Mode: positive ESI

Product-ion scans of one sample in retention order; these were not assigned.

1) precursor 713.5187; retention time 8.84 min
[81.031,6]
[122.070,5]
[123.001,6]
[139.103,7]
[173.079,5]
[175.127,6]
[175.146,6]
[179.138,6]
[191.126,6]
[199.166,5]
[233.002,5]
[256.113,5]
[292.892,6]
[302.214,7]
[310.306,5]
[341.205,6]
[341.364,5]
[372.296,7]
[561.437,5]
[565.289,5]
[583.374,7]
[611.422,5]
[628.890,6]
[654.117,15]
[663.893,6]
[665.458,5]
[709.988,5]
[710.572,7]
[710.984,8]
[711.554,7]
[713.515,100]

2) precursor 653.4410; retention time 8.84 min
[81.032,37]
[87.043,60]
[99.085,45]
[103.080,37]
[175.131,100]
[207.133,37]
[259.847,45]
[273.184,66]
[282.287,36]
[302.707,37]
[324.290,42]
[329.228,58]
[355.342,37]
[357.285,38]
[366.296,42]
[369.754,47]
[395.325,44]
[401.240,62]
[415.324,37]
[448.302,62]
[503.321,47]
[615.781,41]
[642.755,36]
[650.066,40]
[650.436,78]
[650.555,74]
[651.412,77]
[651.485,51]
[651.537,40]
[651.692,58]

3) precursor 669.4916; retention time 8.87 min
[100.090,8]
[115.071,4]
[137.103,8]
[145.009,4]
[157.118,4]
[166.123,9]
[172.142,5]
[175.135,6]
[185.075,6]
[206.140,6]
[233.174,5]
[261.125,4]
[306.195,5]
[310.202,6]
[321.282,5]
[322.221,5]
[336.215,5]
[368.328,6]
[391.315,4]
[395.752,7]
[446.797,4]
[469.319,6]
[485.337,4]
[490.806,7]
[503.332,6]
[511.406,5]
[529.381,6]
[625.414,5]
[665.893,5]
[666.438,11]
[666.703,11]
[666.990,5]
[667.213,8]
[667.456,18]
[667.561,7]
[669.490,100]

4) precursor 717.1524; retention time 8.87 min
[115.074,8]
[135.118,13]
[174.073,8]
[175.130,9]
[221.135,8]
[233.194,9]
[272.178,9]
[288.165,9]
[308.709,17]
[320.172,8]
[321.290,8]
[330.728,8]
[385.292,8]
[386.282,9]
[405.386,15]
[430.296,10]
[459.796,11]
[484.314,8]
[505.343,10]
[536.373,8]
[637.430,8]
[642.905,8]
[695.974,9]
[699.506,13]
[712.580,10]
[712.652,8]
[713.138,8]
[713.432,11]
[713.519,100]
[714.519,85]
[714.586,28]
[715.455,15]
[715.526,45]
[717.150,81]

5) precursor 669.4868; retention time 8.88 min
[101.058,4]
[108.086,5]
[109.104,5]
[163.908,3]
[178.136,5]
[215.145,4]
[216.127,5]
[218.919,4]
[233.173,7]
[242.967,4]
[269.849,3]
[274.175,5]
[280.201,5]
[313.194,5]
[352.304,5]
[361.230,5]
[404.271,3]
[444.319,3]
[455.304,5]
[617.014,4]
[621.442,6]
[634.079,4]
[637.822,4]
[666.399,4]
[666.442,5]
[666.479,6]
[666.698,8]
[666.959,8]
[667.339,9]
[667.433,9]
[667.510,4]
[667.567,4]
[667.785,4]
[667.921,5]
[669.493,100]

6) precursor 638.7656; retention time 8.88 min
[81.031,7]
[99.045,6]
[173.080,9]
[175.135,11]
[185.185,10]
[203.083,10]
[206.138,13]
[217.039,7]
[221.037,7]
[226.140,7]
[229.099,8]
[253.190,8]
[259.843,10]
[308.161,6]
[322.960,8]
[326.309,11]
[343.229,7]
[344.230,7]
[383.227,8]
[390.261,7]
[402.239,8]
[423.370,11]
[424.297,8]
[469.095,7]
[522.341,7]
[553.902,7]
[599.065,7]
[606.391,8]
[619.463,8]
[635.432,18]
[635.537,7]
[636.443,13]
[638.764,100]

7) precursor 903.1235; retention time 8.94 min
[83.086,10]
[159.143,7]
[173.115,10]
[198.129,10]
[216.004,9]
[219.160,9]
[229.143,12]
[233.171,10]
[258.889,10]
[291.215,9]
[312.935,7]
[313.222,9]
[359.196,11]
[400.990,8]
[409.294,7]
[445.287,9]
[487.320,9]
[554.291,8]
[563.368,9]
[572.472,8]
[575.412,8]
[581.930,10]
[633.452,8]
[763.590,8]
[817.029,10]
[843.600,10]
[845.589,9]
[899.624,8]
[899.685,12]
[899.931,10]
[900.642,14]
[901.138,8]
[901.402,9]
[901.560,12]
[901.604,24]
[903.124,100]

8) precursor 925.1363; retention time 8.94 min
[117.093,8]
[132.096,8]
[157.115,9]
[197.120,7]
[233.121,7]
[263.005,9]
[273.220,6]
[360.750,8]
[372.238,7]
[374.907,12]
[386.118,7]
[389.772,10]
[397.241,8]
[443.978,10]
[550.370,7]
[584.409,8]
[596.323,8]
[602.449,7]
[621.442,10]
[731.511,7]
[765.494,7]
[782.524,7]
[789.966,10]
[840.828,9]
[860.460,7]
[870.596,8]
[873.576,8]
[884.122,8]
[921.644,18]
[921.695,14]
[921.968,14]
[922.007,19]
[922.150,15]
[923.054,9]
[923.603,9]
[925.137,100]

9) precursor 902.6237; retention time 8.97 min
[87.053,4]
[142.945,3]
[157.100,4]
[163.015,3]
[165.047,3]
[173.080,4]
[197.928,3]
[233.173,5]
[267.162,3]
[291.214,4]
[292.206,4]
[340.203,5]
[347.182,4]
[374.253,4]
[406.743,4]
[425.240,4]
[474.378,3]
[477.312,3]
[496.824,3]
[608.736,4]
[616.328,3]
[621.438,4]
[632.436,4]
[664.468,3]
[729.530,3]
[795.194,3]
[816.070,3]
[839.633,4]
[884.613,3]
[894.432,4]
[898.617,3]
[899.618,9]
[899.673,10]
[900.157,10]
[900.632,3]
[902.621,100]

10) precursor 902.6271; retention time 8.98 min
[81.067,2]
[99.079,4]
[115.074,2]
[175.133,4]
[215.094,3]
[262.192,4]
[291.218,5]
[307.733,3]
[309.225,3]
[315.144,3]
[321.295,4]
[333.163,3]
[381.181,3]
[394.932,2]
[407.287,2]
[411.025,3]
[467.307,4]
[516.346,2]
[540.981,3]
[571.401,2]
[621.413,4]
[627.368,3]
[664.503,3]
[718.470,2]
[732.485,3]
[771.998,3]
[775.514,2]
[817.041,5]
[867.555,4]
[898.792,2]
[899.563,5]
[899.621,4]
[899.659,4]
[900.654,9]
[901.070,4]
[902.618,100]

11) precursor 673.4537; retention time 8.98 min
[99.078,68]
[101.086,28]
[108.085,89]
[117.091,38]
[133.038,28]
[137.100,34]
[153.063,26]
[159.127,25]
[195.143,31]
[200.115,29]
[206.142,25]
[216.990,28]
[226.184,51]
[289.931,40]
[295.855,32]
[296.201,31]
[304.204,31]
[310.709,28]
[387.239,43]
[389.241,35]
[433.273,59]
[439.763,30]
[453.726,25]
[469.292,29]
[529.011,27]
[549.351,26]
[670.452,44]
[671.497,35]
[671.923,67]
[673.458,100]

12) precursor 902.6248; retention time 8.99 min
[83.085,3]
[117.088,4]
[126.921,3]
[137.105,3]
[157.118,4]
[175.121,3]
[181.118,2]
[203.078,3]
[271.152,3]
[284.813,3]
[303.073,2]
[311.155,2]
[373.721,3]
[378.289,2]
[424.771,3]
[527.349,4]
[591.408,3]
[596.924,2]
[606.456,3]
[640.963,3]
[657.442,3]
[684.565,3]
[758.391,2]
[825.050,3]
[849.187,3]
[851.587,3]
[868.722,3]
[890.443,4]
[899.078,2]
[899.124,3]
[899.590,6]
[899.643,3]
[899.937,3]
[900.647,15]
[900.940,2]
[902.621,100]

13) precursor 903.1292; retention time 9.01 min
[99.081,4]
[101.097,4]
[115.073,3]
[127.143,3]
[175.129,5]
[204.151,6]
[215.142,3]
[217.149,3]
[227.207,4]
[233.077,3]
[253.144,4]
[276.156,3]
[291.211,3]
[332.236,3]
[364.040,3]
[389.261,3]
[413.354,3]
[490.324,4]
[493.232,3]
[645.377,3]
[721.123,3]
[735.540,3]
[818.543,4]
[840.078,3]
[852.586,4]
[880.637,3]
[885.999,3]
[892.122,4]
[892.755,3]
[899.645,5]
[900.136,4]
[900.643,13]
[901.147,6]
[901.529,3]
[901.621,15]
[903.128,100]

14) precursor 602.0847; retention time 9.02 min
[87.036,7]
[101.096,4]
[115.070,5]
[147.131,5]
[163.145,5]
[224.172,5]
[228.808,7]
[243.160,5]
[244.161,6]
[247.829,28]
[253.843,6]
[273.186,7]
[281.302,5]
[286.859,5]
[291.215,5]
[302.711,10]
[305.868,13]
[317.174,8]
[350.208,5]
[389.246,8]
[393.340,5]
[409.273,9]
[409.762,5]
[411.364,100]
[412.299,5]
[412.364,26]
[439.838,5]
[447.300,6]
[466.301,5]
[467.311,10]
[496.339,8]
[503.195,5]
[506.325,5]
[555.879,7]
[599.472,11]
[600.329,5]

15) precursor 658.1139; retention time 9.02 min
[117.091,12]
[123.043,7]
[147.121,6]
[206.133,7]
[215.147,9]
[244.165,11]
[276.967,6]
[284.288,7]
[287.223,9]
[291.212,8]
[301.203,8]
[311.295,7]
[325.888,9]
[331.221,7]
[339.902,7]
[369.262,6]
[371.229,7]
[371.263,6]
[400.266,7]
[401.226,13]
[407.292,8]
[430.297,9]
[487.311,9]
[522.862,9]
[546.350,9]
[600.397,7]
[640.943,7]
[645.901,7]
[654.415,8]
[654.458,11]
[654.972,8]
[655.451,16]
[655.960,9]
[656.455,7]
[656.567,7]
[658.106,100]

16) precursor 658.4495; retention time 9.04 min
[89.059,27]
[99.045,11]
[101.095,17]
[118.978,14]
[137.104,11]
[158.093,18]
[173.078,18]
[215.148,26]
[252.163,10]
[273.183,15]
[282.189,12]
[295.202,13]
[330.316,11]
[389.245,23]
[401.227,24]
[403.242,25]
[405.258,13]
[431.246,13]
[435.300,15]
[447.303,12]
[473.343,10]
[563.413,15]
[565.683,11]
[581.293,11]
[621.433,12]
[622.752,12]
[654.459,12]
[654.971,15]
[655.463,28]
[655.705,11]
[656.450,14]
[658.442,100]

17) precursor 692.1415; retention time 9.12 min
[89.059,52]
[100.969,26]
[108.086,27]
[117.089,49]
[137.104,57]
[148.997,29]
[157.115,34]
[159.122,35]
[166.126,24]
[172.108,28]
[185.079,48]
[190.900,100]
[195.812,31]
[204.154,50]
[206.138,43]
[208.920,27]
[233.143,29]
[233.173,35]
[236.147,29]
[250.185,26]
[261.134,62]
[302.713,27]
[331.231,28]
[333.197,28]
[433.274,24]
[452.925,24]
[457.815,24]
[459.321,42]
[496.338,29]
[511.322,26]
[565.581,44]
[613.650,32]
[688.483,48]
[688.981,38]
[689.527,37]
[690.466,43]

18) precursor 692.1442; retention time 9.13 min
[99.079,14]
[115.072,21]
[117.086,28]
[130.098,17]
[138.105,17]
[145.086,13]
[157.086,12]
[157.118,19]
[172.106,15]
[175.129,36]
[186.122,19]
[191.139,13]
[191.902,19]
[215.144,18]
[319.276,16]
[324.220,13]
[358.811,22]
[366.269,13]
[376.237,18]
[403.779,16]
[435.280,13]
[492.659,17]
[523.324,14]
[576.382,15]
[666.610,15]
[689.568,17]
[689.964,24]
[690.495,30]
[692.135,100]

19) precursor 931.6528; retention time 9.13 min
[111.077,8]
[115.073,8]
[117.094,9]
[147.127,10]
[157.105,8]
[209.009,12]
[214.115,9]
[233.183,9]
[304.819,7]
[305.117,8]
[349.258,16]
[389.272,8]
[438.320,8]
[450.304,8]
[603.414,7]
[621.129,7]
[643.439,9]
[646.459,7]
[658.510,7]
[661.312,8]
[764.539,10]
[797.015,7]
[801.208,9]
[807.571,7]
[817.559,8]
[844.844,9]
[852.560,8]
[878.276,10]
[890.337,9]
[897.258,7]
[920.172,8]
[928.206,8]
[929.153,8]
[929.638,19]
[929.688,16]
[931.641,100]

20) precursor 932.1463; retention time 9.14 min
[115.071,5]
[133.100,5]
[135.106,6]
[157.108,5]
[211.096,5]
[217.105,7]
[233.176,13]
[234.160,5]
[268.171,6]
[302.206,8]
[348.254,8]
[349.262,10]
[369.944,11]
[384.961,8]
[385.744,5]
[424.323,6]
[556.272,6]
[642.095,10]
[661.359,6]
[699.491,6]
[793.130,7]
[846.302,7]
[852.052,7]
[874.566,6]
[875.926,7]
[881.260,5]
[898.626,5]
[917.657,5]
[923.962,7]
[928.158,5]
[928.723,8]
[928.981,8]
[929.169,14]
[930.167,11]
[930.622,17]
[932.147,100]

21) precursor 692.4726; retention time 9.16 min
[101.052,9]
[108.085,8]
[123.076,7]
[134.979,8]
[188.097,9]
[190.898,13]
[191.893,7]
[195.155,8]
[205.097,8]
[215.152,10]
[224.174,8]
[230.150,8]
[233.179,7]
[253.848,11]
[262.196,8]
[274.961,7]
[286.197,10]
[310.707,7]
[341.247,9]
[369.757,8]
[383.259,7]
[420.288,7]
[453.303,8]
[493.286,7]
[689.518,8]
[689.959,15]
[690.207,11]
[690.473,8]
[690.523,7]
[690.956,8]
[692.471,100]

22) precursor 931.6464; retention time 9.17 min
[81.072,5]
[108.083,5]
[117.090,7]
[137.101,6]
[159.137,6]
[226.165,7]
[291.207,6]
[309.122,6]
[319.211,7]
[447.339,6]
[505.330,6]
[554.221,6]
[639.431,7]
[677.471,5]
[691.466,6]
[747.526,8]
[754.040,6]
[816.058,5]
[851.246,5]
[854.818,6]
[871.703,5]
[872.579,5]
[876.293,8]
[877.910,6]
[881.307,6]
[890.069,5]
[892.233,5]
[913.607,5]
[927.403,6]
[927.638,8]
[927.948,7]
[928.669,9]
[929.164,14]
[929.638,7]
[931.642,100]

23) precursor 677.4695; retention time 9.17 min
[89.062,51]
[99.082,84]
[101.101,53]
[108.082,54]
[130.101,79]
[166.129,100]
[167.129,53]
[175.136,53]
[201.161,46]
[204.152,44]
[215.151,58]
[229.834,61]
[236.124,47]
[237.109,46]
[244.172,47]
[272.153,47]
[301.200,49]
[328.246,53]
[328.713,70]
[347.213,46]
[380.371,53]
[386.982,60]
[405.246,61]
[428.327,49]
[433.272,44]
[455.958,49]
[465.652,70]
[475.312,51]
[563.375,83]
[636.454,46]
[663.462,49]
[674.934,44]
[675.097,51]
[675.345,65]
[675.412,63]
[675.481,72]

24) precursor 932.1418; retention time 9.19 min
[83.086,3]
[139.037,3]
[175.135,11]
[183.065,3]
[209.107,4]
[233.175,6]
[244.164,5]
[261.134,4]
[302.701,4]
[353.153,4]
[362.171,5]
[409.290,7]
[423.120,3]
[447.314,3]
[505.338,4]
[585.417,5]
[603.898,4]
[614.426,4]
[617.565,3]
[622.414,7]
[661.953,4]
[679.464,5]
[691.435,7]
[699.498,4]
[760.164,3]
[761.527,3]
[765.559,4]
[792.581,4]
[795.612,5]
[875.590,4]
[877.908,3]
[881.281,5]
[898.436,3]
[912.625,3]
[929.635,6]
[932.142,100]

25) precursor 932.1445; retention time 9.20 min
[157.110,6]
[159.137,4]
[206.977,4]
[208.999,4]
[271.150,4]
[291.226,9]
[299.137,6]
[309.124,7]
[352.217,5]
[378.295,4]
[389.250,6]
[419.222,6]
[445.309,5]
[459.297,5]
[485.323,4]
[519.291,5]
[593.943,6]
[679.461,5]
[702.490,5]
[760.514,4]
[761.672,4]
[763.765,6]
[852.034,5]
[852.569,5]
[856.442,4]
[875.255,5]
[901.329,6]
[925.606,4]
[927.524,5]
[928.148,5]
[929.162,13]
[929.667,12]
[929.988,5]
[930.287,5]
[930.634,39]
[932.141,100]

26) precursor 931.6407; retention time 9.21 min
[108.082,4]
[213.110,4]
[227.089,5]
[233.177,4]
[271.274,7]
[282.189,4]
[291.209,4]
[299.139,4]
[301.683,5]
[302.799,6]
[325.161,5]
[352.182,4]
[361.277,4]
[405.223,5]
[447.335,4]
[503.358,6]
[510.222,4]
[543.041,5]
[562.842,5]
[563.370,4]
[603.311,6]
[623.350,4]
[645.479,5]
[692.326,4]
[784.903,6]
[832.558,6]
[881.595,6]
[897.618,4]
[905.807,5]
[924.832,6]
[929.145,4]
[929.660,4]
[929.706,5]
[929.740,6]
[929.977,15]
[931.643,100]

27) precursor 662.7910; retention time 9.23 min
[81.036,30]
[81.067,27]
[87.043,49]
[117.089,80]
[118.089,33]
[166.128,62]
[171.062,29]
[173.076,32]
[175.133,50]
[235.157,29]
[247.835,33]
[264.177,39]
[273.185,56]
[274.866,29]
[299.893,41]
[300.216,39]
[318.960,39]
[331.017,28]
[339.238,46]
[415.304,31]
[416.305,32]
[416.742,27]
[427.292,33]
[479.313,31]
[480.317,32]
[485.396,34]
[496.820,38]
[506.337,43]
[519.348,31]
[572.403,34]
[624.404,39]
[646.619,28]
[659.461,81]
[660.488,30]
[661.008,30]
[662.782,100]

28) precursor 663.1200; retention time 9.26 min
[87.044,14]
[117.091,19]
[166.128,18]
[175.127,20]
[195.139,9]
[207.134,9]
[223.148,8]
[233.080,11]
[233.172,17]
[234.107,9]
[244.837,9]
[253.843,10]
[264.184,9]
[267.181,11]
[282.181,10]
[290.022,8]
[295.199,7]
[321.243,7]
[365.242,11]
[400.759,8]
[452.757,8]
[473.352,8]
[495.270,12]
[496.257,14]
[539.849,7]
[600.428,8]
[659.447,12]
[660.387,8]
[660.450,14]
[660.485,14]
[661.125,8]
[661.428,10]
[663.116,100]

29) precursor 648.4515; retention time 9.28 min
[82.947,21]
[87.044,26]
[99.079,38]
[108.087,100]
[117.092,57]
[149.137,25]
[159.128,25]
[174.129,19]
[177.097,18]
[179.120,23]
[186.124,18]
[215.166,21]
[229.824,19]
[233.180,29]
[257.161,22]
[284.816,25]
[302.204,19]
[311.886,22]
[313.881,21]
[331.215,23]
[353.236,26]
[353.358,41]
[369.323,22]
[380.248,17]
[391.264,22]
[424.207,18]
[449.958,23]
[523.385,18]
[535.198,18]
[632.449,19]
[639.610,26]
[644.930,51]
[645.107,17]
[645.427,45]
[646.441,29]
[646.546,19]

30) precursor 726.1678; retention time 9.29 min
[81.024,26]
[97.064,22]
[117.088,31]
[138.094,23]
[175.132,35]
[193.110,37]
[201.155,24]
[205.150,22]
[237.160,21]
[239.210,30]
[258.892,24]
[291.216,37]
[308.228,24]
[339.095,34]
[380.161,21]
[413.698,23]
[427.295,22]
[438.284,24]
[438.791,22]
[451.290,22]
[518.671,27]
[544.875,23]
[560.899,24]
[563.156,28]
[581.714,22]
[599.432,23]
[612.396,23]
[645.936,22]
[671.452,42]
[685.439,23]
[722.825,22]
[724.495,46]
[726.172,100]

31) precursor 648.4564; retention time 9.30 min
[87.044,30]
[108.094,30]
[117.090,100]
[166.125,51]
[175.131,40]
[176.131,39]
[186.123,51]
[195.802,58]
[211.146,36]
[215.146,35]
[219.161,43]
[233.183,37]
[235.159,55]
[244.167,42]
[251.182,30]
[259.111,40]
[273.201,35]
[302.035,30]
[322.988,34]
[357.262,39]
[389.264,38]
[413.374,35]
[419.997,30]
[461.341,30]
[549.362,35]
[625.960,30]
[629.463,38]
[632.573,44]
[645.390,36]
[645.458,41]
[645.543,31]
[645.698,37]
[646.254,36]
[646.444,42]
[646.497,34]
[646.676,33]

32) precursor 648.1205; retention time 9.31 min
[117.091,100]
[137.108,45]
[166.127,50]
[196.134,53]
[208.133,53]
[215.151,77]
[223.144,53]
[233.186,62]
[244.169,66]
[262.196,47]
[265.102,42]
[293.878,55]
[311.139,45]
[325.222,48]
[334.067,44]
[355.251,52]
[383.330,55]
[401.246,42]
[425.305,44]
[448.303,83]
[456.325,47]
[463.301,42]
[475.334,66]
[475.785,41]
[549.357,53]
[582.373,44]
[636.278,48]
[644.454,59]
[644.958,52]
[645.445,94]
[645.616,48]
[645.829,50]
[646.485,64]

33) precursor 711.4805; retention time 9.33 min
[108.091,18]
[115.076,12]
[118.092,12]
[166.136,16]
[175.131,36]
[186.126,16]
[192.938,14]
[223.122,15]
[233.050,15]
[278.178,12]
[293.209,12]
[298.877,14]
[302.165,13]
[305.153,22]
[331.233,13]
[358.217,13]
[382.273,13]
[401.320,14]
[408.258,13]
[408.381,12]
[438.268,14]
[449.311,16]
[555.049,12]
[599.907,13]
[682.453,14]
[692.649,14]
[694.480,20]
[707.816,12]
[709.374,27]
[709.487,31]
[709.579,27]
[711.482,100]

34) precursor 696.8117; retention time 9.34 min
[108.081,64]
[117.090,100]
[179.119,33]
[190.900,96]
[234.164,30]
[252.251,27]
[266.170,32]
[283.271,28]
[285.204,43]
[291.214,52]
[293.171,27]
[309.233,29]
[323.102,32]
[337.210,28]
[354.272,46]
[358.736,28]
[389.255,47]
[399.314,30]
[409.768,32]
[447.301,58]
[490.334,35]
[505.331,33]
[506.433,29]
[547.867,28]
[655.698,34]
[660.192,30]
[693.477,47]
[694.455,29]

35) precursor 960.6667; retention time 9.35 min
[99.080,8]
[115.086,9]
[117.090,7]
[118.093,7]
[178.908,8]
[189.035,7]
[203.185,6]
[217.106,9]
[230.930,7]
[253.140,6]
[257.259,10]
[308.182,7]
[350.259,7]
[394.226,7]
[460.695,6]
[483.194,7]
[515.286,10]
[537.380,8]
[555.344,10]
[601.265,9]
[626.453,7]
[638.629,10]
[680.419,7]
[697.473,7]
[748.517,7]
[749.080,10]
[791.602,7]
[792.543,10]
[794.054,13]
[796.541,7]
[822.559,10]
[846.113,8]
[880.582,10]
[955.933,7]
[958.706,9]
[960.667,100]

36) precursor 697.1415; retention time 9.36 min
[115.078,12]
[117.091,10]
[130.101,7]
[157.097,8]
[166.129,9]
[175.133,28]
[191.903,12]
[208.912,11]
[215.145,21]
[272.182,9]
[283.262,10]
[305.872,9]
[311.735,8]
[345.228,9]
[358.810,7]
[393.179,7]
[417.297,8]
[632.475,10]
[692.336,10]
[693.443,24]
[695.508,7]
[697.139,100]

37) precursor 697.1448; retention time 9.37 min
[99.081,13]
[102.104,9]
[108.091,21]
[117.091,19]
[117.966,9]
[119.096,10]
[133.091,9]
[137.108,9]
[166.136,12]
[190.896,15]
[191.901,14]
[198.152,10]
[214.137,10]
[215.145,14]
[247.831,17]
[255.151,10]
[267.014,9]
[284.284,9]
[290.872,17]
[324.236,13]
[337.244,10]
[357.168,9]
[359.819,12]
[363.911,10]
[412.240,9]
[421.928,11]
[445.269,14]
[485.232,10]
[488.788,10]
[511.355,11]
[526.734,16]
[563.375,11]
[656.018,11]
[663.440,15]
[695.573,9]
[697.140,100]

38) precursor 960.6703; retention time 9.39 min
[86.091,8]
[115.075,9]
[175.133,7]
[252.872,5]
[284.817,6]
[288.229,8]
[317.211,7]
[319.113,5]
[324.153,7]
[358.807,6]
[360.277,9]
[401.142,5]
[409.311,6]
[425.172,5]
[547.097,5]
[554.837,5]
[576.896,6]
[605.809,6]
[679.399,5]
[755.484,11]
[793.090,6]
[793.529,11]
[793.580,6]
[794.575,6]
[795.493,5]
[805.760,7]
[836.562,6]
[880.591,8]
[881.628,9]
[903.180,8]
[956.632,8]
[956.670,6]
[957.685,6]
[958.228,6]
[958.631,9]
[960.667,100]

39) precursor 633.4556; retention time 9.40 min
[99.079,7]
[108.084,21]
[117.091,18]
[137.105,19]
[156.091,7]
[159.137,13]
[172.996,7]
[173.119,11]
[175.130,17]
[205.159,8]
[206.124,11]
[215.146,19]
[235.160,7]
[244.163,15]
[254.171,7]
[259.838,10]
[273.185,28]
[338.905,9]
[343.089,7]
[349.264,7]
[368.290,7]
[371.244,7]
[406.329,8]
[416.776,7]
[439.309,7]
[447.297,10]
[456.314,12]
[503.320,8]
[505.331,8]
[556.701,7]
[585.534,10]
[629.641,9]
[630.496,10]
[631.440,100]
[631.561,7]
[631.937,38]

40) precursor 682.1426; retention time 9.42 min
[81.030,16]
[99.085,13]
[108.084,11]
[115.076,10]
[152.988,8]
[157.120,13]
[161.122,8]
[166.128,10]
[175.132,11]
[178.107,10]
[181.077,8]
[186.123,22]
[195.803,9]
[196.802,11]
[197.114,14]
[232.126,10]
[243.127,10]
[251.145,8]
[267.156,9]
[291.216,18]
[291.745,14]
[323.095,10]
[362.218,11]
[376.232,9]
[433.264,8]
[445.265,8]
[447.293,11]
[455.249,19]
[647.441,10]
[663.426,8]
[678.690,11]
[679.474,25]
[679.569,10]
[680.461,16]
[680.559,9]
[682.133,100]
